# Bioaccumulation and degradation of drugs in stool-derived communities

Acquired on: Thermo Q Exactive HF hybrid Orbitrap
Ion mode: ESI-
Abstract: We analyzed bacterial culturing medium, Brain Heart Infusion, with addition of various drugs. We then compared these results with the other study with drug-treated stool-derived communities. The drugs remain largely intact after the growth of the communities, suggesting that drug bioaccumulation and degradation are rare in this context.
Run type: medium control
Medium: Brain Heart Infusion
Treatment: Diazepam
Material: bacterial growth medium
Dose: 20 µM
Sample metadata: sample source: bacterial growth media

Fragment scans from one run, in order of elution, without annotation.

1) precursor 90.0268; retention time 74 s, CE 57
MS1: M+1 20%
68.776/251|71.115/247|85.444/264|90.027/1000

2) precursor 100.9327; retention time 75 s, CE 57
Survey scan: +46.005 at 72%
59.023/398|100.933/1000

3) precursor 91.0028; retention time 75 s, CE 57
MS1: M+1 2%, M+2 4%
71.834/906|88.376/1000

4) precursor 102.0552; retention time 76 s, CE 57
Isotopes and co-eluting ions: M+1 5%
64.956/132|102.055/1000

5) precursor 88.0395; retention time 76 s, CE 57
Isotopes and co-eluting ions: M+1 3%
76.645/85|88.040/1000

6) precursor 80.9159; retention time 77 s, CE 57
80.916/1000

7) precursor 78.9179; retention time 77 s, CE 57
78.918/1000

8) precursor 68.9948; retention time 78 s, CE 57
60.302/45|67.281/46|68.995/1000

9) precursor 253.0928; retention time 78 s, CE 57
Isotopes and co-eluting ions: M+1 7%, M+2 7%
65.928/61|68.995/72|78.918/318|80.916/1000|120.977/74|154.980/84|172.991/204

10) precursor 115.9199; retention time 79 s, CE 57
87.072/52|90.087/47|99.925/617|115.920/1000

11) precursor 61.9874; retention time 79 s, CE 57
58.796/23|61.987/1000

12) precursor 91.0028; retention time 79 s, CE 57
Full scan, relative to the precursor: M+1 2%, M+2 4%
51.077/900|53.865/1000|74.541/936|87.235/994

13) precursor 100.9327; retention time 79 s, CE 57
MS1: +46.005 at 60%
50.925/374|80.662/411|100.933/1000

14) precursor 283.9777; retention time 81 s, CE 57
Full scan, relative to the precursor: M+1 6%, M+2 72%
78.918/1000|80.916/140|81.887/72|204.790/140|214.012/76

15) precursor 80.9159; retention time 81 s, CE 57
80.916/1000

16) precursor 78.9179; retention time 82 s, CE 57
78.918/1000

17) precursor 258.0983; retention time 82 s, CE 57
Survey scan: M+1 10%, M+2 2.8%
84.045/137|92.023/45|104.945/55|128.071/449|170.118/107|196.100/57|214.108/1000|219.845/45|258.099/611

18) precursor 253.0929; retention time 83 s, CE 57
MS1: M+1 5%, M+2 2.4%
78.918/351|80.916/1000|154.981/211|169.008/200|172.991/608

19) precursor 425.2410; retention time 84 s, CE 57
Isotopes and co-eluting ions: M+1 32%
84.014/349|213.125/441|362.948/357|425.241/1000

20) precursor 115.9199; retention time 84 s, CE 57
67.941/55|99.925/607|115.920/1000

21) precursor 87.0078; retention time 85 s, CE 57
57.949/316|62.508/330|70.863/423|74.613/372|80.602/390|87.008/1000

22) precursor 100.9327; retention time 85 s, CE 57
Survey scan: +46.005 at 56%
71.966/358|93.867/344|100.933/1000

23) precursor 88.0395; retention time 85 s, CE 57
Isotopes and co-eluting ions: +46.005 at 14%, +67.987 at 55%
64.063/160|86.442/188|88.039/1000

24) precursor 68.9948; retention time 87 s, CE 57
59.458/48|68.995/1000

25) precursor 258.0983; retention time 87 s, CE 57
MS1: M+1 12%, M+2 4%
84.045/134|87.868/69|92.064/77|125.873/107|128.071/497|170.117/111|214.108/1000|240.087/119|258.099/626

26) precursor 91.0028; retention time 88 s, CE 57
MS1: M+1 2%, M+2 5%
58.974/850|60.064/845|81.980/930|84.008/1000

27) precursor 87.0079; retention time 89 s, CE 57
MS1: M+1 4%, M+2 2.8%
68.192/184|83.606/204|85.283/172|87.008/1000

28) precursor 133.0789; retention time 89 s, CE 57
71.013/1000|87.008/460|87.044/102|89.023/189

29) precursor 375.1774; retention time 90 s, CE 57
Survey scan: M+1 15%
85.247/779|86.870/870|241.119/1000

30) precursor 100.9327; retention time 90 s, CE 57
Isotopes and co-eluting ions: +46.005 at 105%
54.883/1000|55.885/773|70.037/678|73.181/691|100.933/716

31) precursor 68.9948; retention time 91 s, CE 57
63.172/35|68.995/1000

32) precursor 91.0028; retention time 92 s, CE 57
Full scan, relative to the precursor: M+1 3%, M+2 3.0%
53.082/834|53.950/836|55.004/899|57.019/795|57.892/1000|61.919/799|62.095/752|64.007/790|72.941/862|76.885/895|87.039/828

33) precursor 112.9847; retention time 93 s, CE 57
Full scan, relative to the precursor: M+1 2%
68.995/1000

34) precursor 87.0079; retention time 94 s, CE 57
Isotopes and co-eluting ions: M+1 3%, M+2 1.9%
55.164/135|55.845/140|58.254/108|83.589/124|87.008/1000

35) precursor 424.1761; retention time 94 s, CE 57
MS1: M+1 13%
75.952/265|103.104/238|228.815/242|241.119/1000|249.853/243|272.149/271

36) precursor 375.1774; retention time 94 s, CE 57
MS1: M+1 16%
62.894/295|74.062/274|133.050/847|197.128/303|197.948/314|198.966/350|241.118/1000|330.242/371

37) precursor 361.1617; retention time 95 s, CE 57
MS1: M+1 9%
73.312/486|74.231/408|98.150/458|116.810/422|179.262/395|222.907/493|241.119/1000|308.086/482

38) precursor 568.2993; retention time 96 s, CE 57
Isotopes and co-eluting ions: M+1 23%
60.955/425|168.873/427|200.887/409|326.171/1000

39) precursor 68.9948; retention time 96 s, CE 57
55.119/36|68.995/1000

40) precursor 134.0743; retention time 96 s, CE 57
65.014/100|92.025/335|107.035/1000|134.072/73

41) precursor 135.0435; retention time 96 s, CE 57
65.013/57|66.017/66|84.933/45|92.024/126|93.021/116|93.028/272|107.035/336|108.032/265|108.039/1000

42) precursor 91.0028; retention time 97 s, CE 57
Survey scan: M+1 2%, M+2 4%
60.394/824|70.727/1000|73.880/915

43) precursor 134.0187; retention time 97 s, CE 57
65.013/65|92.024/273|107.035/1000

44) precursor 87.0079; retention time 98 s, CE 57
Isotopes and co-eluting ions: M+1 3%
60.204/156|74.120/165|77.514/135|84.018/175|87.008/1000

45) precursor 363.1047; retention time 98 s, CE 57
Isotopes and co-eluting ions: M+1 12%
59.013/332|119.034/1000

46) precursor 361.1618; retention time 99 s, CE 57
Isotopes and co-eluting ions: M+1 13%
60.542/603|60.873/635|67.442/613|84.663/554|116.927/695|158.365/685|241.118/1000|302.552/573|342.095/683

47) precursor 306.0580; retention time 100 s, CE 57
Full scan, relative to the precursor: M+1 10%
61.987/1000

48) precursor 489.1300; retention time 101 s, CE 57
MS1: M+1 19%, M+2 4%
65.347/202|65.666/206|71.714/196|111.095/236|134.800/196|141.404/209|245.060/1000|260.442/232|384.628/223

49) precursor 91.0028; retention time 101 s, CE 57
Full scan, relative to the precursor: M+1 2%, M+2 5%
53.746/969|62.012/980|74.299/993|84.761/1000

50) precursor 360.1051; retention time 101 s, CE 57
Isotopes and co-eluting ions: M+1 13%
84.011/69|88.040/75|116.034/1000|225.151/69

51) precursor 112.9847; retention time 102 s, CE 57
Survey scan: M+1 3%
68.995/1000|112.985/44

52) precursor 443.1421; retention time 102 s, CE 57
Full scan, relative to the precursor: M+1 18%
84.014/92|103.988/73|155.081/93|199.072/1000|354.382/77

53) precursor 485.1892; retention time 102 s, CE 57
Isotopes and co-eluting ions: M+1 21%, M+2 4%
197.129/344|241.119/1000|241.145/157|250.874/86

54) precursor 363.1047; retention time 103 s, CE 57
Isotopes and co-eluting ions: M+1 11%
54.771/55|59.013/354|71.940/51|119.034/1000|261.559/63

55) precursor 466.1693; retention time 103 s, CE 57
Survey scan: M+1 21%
54.048/70|104.059/58|139.051/111|155.082/129|160.087/64|199.072/1000|249.129/84

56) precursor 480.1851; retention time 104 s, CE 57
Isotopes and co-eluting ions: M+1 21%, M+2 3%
66.549/142|86.473/133|169.098/372|206.752/223|213.088/1000|463.859/145

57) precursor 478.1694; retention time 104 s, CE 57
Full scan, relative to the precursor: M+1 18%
62.884/60|77.092/69|153.080/61|167.082/261|193.925/60|211.072/1000|282.179/85|347.402/75

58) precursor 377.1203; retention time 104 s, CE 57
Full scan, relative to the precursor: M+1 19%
59.996/71|71.013/78|87.008/96|133.050/1000

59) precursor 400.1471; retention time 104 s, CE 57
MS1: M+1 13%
64.913/177|125.848/174|126.994/171|133.050/1000|136.837/151

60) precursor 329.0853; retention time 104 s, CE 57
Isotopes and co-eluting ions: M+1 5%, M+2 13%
61.987/1000|84.950/120|285.146/125|290.903/64

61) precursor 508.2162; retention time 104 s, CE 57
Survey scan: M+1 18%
62.392/353|63.325/293|70.218/294|70.283/300|93.498/314|133.804/344|139.231/295|144.336/348|210.716/365|230.031/308|231.716/354|241.119/1000|244.991/368|324.603/318

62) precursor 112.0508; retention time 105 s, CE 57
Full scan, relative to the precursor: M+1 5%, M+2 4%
51.414/14|59.194/16|59.426/14|59.542/15|70.157/14|93.065/16|107.808/14|112.051/1000

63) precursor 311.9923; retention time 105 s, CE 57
51.182/45|53.815/47|67.520/46|107.035/117|134.046/1000|167.306/45|230.695/55|266.088/85
